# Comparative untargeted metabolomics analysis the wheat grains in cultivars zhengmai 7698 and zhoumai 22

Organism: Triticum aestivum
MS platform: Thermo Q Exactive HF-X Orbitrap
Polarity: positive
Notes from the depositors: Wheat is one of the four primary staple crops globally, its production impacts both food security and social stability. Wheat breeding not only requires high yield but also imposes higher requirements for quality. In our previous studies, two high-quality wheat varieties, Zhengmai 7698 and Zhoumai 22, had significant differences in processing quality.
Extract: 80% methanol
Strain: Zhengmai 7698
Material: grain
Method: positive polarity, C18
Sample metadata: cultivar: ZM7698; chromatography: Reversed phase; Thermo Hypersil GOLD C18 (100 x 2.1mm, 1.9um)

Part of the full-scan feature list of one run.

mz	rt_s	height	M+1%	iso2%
189.055	85	6.2e6	-	-
338.101	85	5.1e6	-	-
613.160	85	4.9e6	-	-
130.098	85	4.8e6	-	-
232.118	85	4.8e6	-	-
219.098	85	4.3e6	-	-
173.092	85	3.8e6	-	-
128.082	85	3.8e6	-	-
179.070	85	3.8e6	-	-
160.108	85	3.7e6	-	-
1026.372	85	3.7e6	-	-
666.244	85	3.6e6	-	-
135.044	85	3.3e6	-	-
130.086	86	2.2e7	-	-
812.259	86	1.8e7	31	-
179.049	86	1.6e7	-	-
171.065	86	1.6e7	-	-
125.108	86	1.3e7	-	-
173.140	86	1.3e7	-	-
177.055	86	1.1e7	-	-
139.039	86	1.1e7	-	-
170.081	86	1.1e7	-	-
284.099	86	9.7e6	-	-
141.055	86	8.6e6	-	-
142.086	86	8.2e6	-	-
125.023	86	8.2e6	-	-
231.065	86	7.0e6	-	-
974.315	86	6.0e6	-	-
245.077	86	5.7e6	-	-
194.118	86	5.6e6	-	-
307.083	86	5.6e6	-	-
218.103	86	4.9e6	-	-
142.032	86	4.6e6	-	-
230.152	86	4.6e6	-	-
245.059	86	4.4e6	-	-
297.097	86	4.4e6	-	-
126.092	86	4.3e6	-	-
206.103	86	4.1e6	-	-
137.060	86	4.1e6	-	-
192.042	86	4.1e6	-	-
